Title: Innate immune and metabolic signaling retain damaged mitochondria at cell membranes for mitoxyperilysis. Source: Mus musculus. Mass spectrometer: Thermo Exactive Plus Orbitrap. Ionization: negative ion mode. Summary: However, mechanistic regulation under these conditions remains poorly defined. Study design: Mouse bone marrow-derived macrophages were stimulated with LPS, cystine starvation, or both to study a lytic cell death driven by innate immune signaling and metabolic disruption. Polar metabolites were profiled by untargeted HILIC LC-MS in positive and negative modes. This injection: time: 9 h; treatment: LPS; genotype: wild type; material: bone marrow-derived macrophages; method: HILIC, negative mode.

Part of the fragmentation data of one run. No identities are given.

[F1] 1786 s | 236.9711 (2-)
59.0133=63,78.9588=11,133.9682=8,176.9711=16,177.9580=4,194.9818=100

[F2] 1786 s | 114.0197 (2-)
52.0186=8,72.0087=17,72.9927=30,96.0091=100,114.0197=31

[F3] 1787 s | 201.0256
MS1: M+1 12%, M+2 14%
59.0133=100,157.0358=9,201.0257=8

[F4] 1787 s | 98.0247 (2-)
56.9385=1,57.9092=1,61.0014=1,65.4207=1,66.0302=1,67.1649=1,69.5075=1,72.9456=1,73.2456=1,79.5305=1,83.3776=1,91.6321=1,93.7273=1,95.2500=1,98.0248=100,113.1208=1

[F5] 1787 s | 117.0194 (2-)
73.0292=100,99.0088=11,117.0194=26

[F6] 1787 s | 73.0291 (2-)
50.1842=1,50.8654=1,52.4349=1,54.3003=1,55.3735=1,67.0786=1,67.4903=1,68.7599=1,73.0292=100,78.7385=1,79.3836=1,84.3031=1

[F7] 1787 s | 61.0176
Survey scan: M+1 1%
60.9881=8,60.9926=4,61.0176=100

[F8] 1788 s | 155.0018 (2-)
57.1825=51,57.7129=48,58.0430=51,66.0661=61,68.3336=50,73.2524=65,75.4092=57,87.2439=59,89.6219=54,96.9028=63,108.2241=62,113.0611=100,122.2565=63,161.7393=69

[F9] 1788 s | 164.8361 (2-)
50.3545=1,51.9371=1,56.8369=1,56.8699=1,59.3377=1,63.0380=1,63.5817=1,66.2276=1,66.7887=1,66.7916=1,68.2076=1,74.6390=1,83.0240=1,91.6331=2,93.0345=2,99.1558=1,101.0772=1,119.4352=1,121.0295=2,121.2983=1,137.5482=1,139.2566=1,164.8363=100

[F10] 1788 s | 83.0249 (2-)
55.7574=4,56.0885=4,59.2513=5,60.0394=5,65.0141=8,66.7153=4,67.7964=5,71.5759=5,72.1144=4,81.0343=5,83.0248=100

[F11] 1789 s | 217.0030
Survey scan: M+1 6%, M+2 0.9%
59.0133=100,174.9926=46,217.0032=10

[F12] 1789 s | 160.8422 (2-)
59.0132=1,73.0292=1,91.6326=1,160.8423=100

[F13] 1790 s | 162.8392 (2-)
119.0503=2,162.8393=100

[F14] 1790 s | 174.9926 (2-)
59.0133=100,78.9588=31,132.9820=44,156.9442=8,174.9926=17

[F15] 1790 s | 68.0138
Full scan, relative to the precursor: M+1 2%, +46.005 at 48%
50.0030=57,65.9981=2,68.0138=100

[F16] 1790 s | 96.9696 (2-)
78.9588=100,96.9696=21

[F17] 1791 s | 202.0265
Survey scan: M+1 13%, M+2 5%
59.0133=100,60.0167=13,158.0363=5,202.0281=7

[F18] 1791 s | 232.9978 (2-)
59.0133=100,75.0084=8,172.9769=5,188.9858=6,190.9877=5

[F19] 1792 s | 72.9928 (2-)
55.7796=1,55.7976=1,72.9928=100,81.2964=1,81.3346=1,83.0010=1,84.0591=1

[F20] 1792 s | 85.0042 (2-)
57.9929=11,59.2035=1,62.6360=1,67.8273=1,70.1948=1,77.7959=1,78.1754=1,85.0042=100,93.2994=1

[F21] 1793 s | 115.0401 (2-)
59.0133=21,71.0135=12,71.0498=100,73.0403=13,97.0295=14,115.0401=78

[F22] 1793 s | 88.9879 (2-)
52.1779=4,53.1310=4,59.0133=100,60.9926=39,62.3285=4,63.0895=5,63.3178=5,82.7383=5,83.5718=4,85.5270=5,88.9879=26,91.6318=5,109.4297=5

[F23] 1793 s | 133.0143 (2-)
59.0133=8,71.0135=45,72.9927=9,75.0084=4,76.9697=4,89.0242=5,115.0037=100,133.0143=52

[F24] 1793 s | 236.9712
59.0133=72,78.9588=13,133.9682=7,176.9712=21,177.9581=4,194.9819=100

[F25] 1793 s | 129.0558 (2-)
51.8403=3,54.9878=3,55.9767=2,56.0596=3,57.0340=29,59.0133=47,67.5281=3,72.2172=3,82.7404=3,83.0500=6,85.0293=14,85.0657=26,88.4700=4,91.9667=3,103.8182=4,111.0452=26,129.0559=100,139.7644=4

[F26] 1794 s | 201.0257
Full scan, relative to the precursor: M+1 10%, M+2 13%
59.0133=100,157.0358=8,201.0257=8

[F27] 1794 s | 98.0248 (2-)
50.3656=1,51.0584=1,51.6929=1,53.0916=1,54.1710=1,54.4619=1,54.4662=1,55.4550=1,55.4567=1,60.3054=1,65.4336=1,70.0658=1,71.2356=1,72.1875=1,75.1086=1,75.4538=1,79.8694=1,98.0248=100

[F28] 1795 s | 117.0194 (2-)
73.0292=100,99.0088=10,117.0195=29

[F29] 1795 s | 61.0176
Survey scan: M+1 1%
60.9881=8,60.9926=4,61.0176=100

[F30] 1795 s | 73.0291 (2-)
50.5474=1,55.3897=1,55.5590=1,57.8614=1,61.8414=1,65.1764=1,68.6997=1,69.0972=1,73.0291=100,89.8729=1

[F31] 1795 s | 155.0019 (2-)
52.2833=49,59.0133=100,72.8582=46,73.7865=54,83.8493=50,84.2593=46,91.6324=100,113.0609=91,127.8163=48,139.8919=59,163.7712=54,172.9580=62

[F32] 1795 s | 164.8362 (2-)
51.7448=1,55.2334=1,60.6434=1,62.2318=1,64.3383=1,66.3383=1,70.9431=1,83.6611=1,91.6329=2,93.0344=1,99.3926=1,99.6142=1,118.6560=1,146.5375=1,149.0092=1,155.3478=1,156.3134=1,164.8363=100,173.3122=1,177.9105=1

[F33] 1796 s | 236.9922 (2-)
59.0133=63,78.9588=14,133.9683=6,176.9713=21,177.9586=5,194.9819=100

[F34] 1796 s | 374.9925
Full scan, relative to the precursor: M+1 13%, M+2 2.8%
59.0133=58,174.9927=35,217.0032=100

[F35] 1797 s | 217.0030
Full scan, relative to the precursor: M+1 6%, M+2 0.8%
59.0133=100,174.9926=43,217.0032=9

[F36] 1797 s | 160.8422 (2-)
160.8423=100,160.8929=2

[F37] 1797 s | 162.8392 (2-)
119.0502=2,162.8393=100

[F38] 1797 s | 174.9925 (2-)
59.0133=100,78.9588=30,132.9821=46,156.9444=7,174.9927=19

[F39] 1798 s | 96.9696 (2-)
78.9588=100,96.9696=20

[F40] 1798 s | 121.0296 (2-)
63.6505=1,77.1741=1,90.5390=1,93.0345=5,100.3462=1,104.6955=1,121.0296=100,132.9746=1
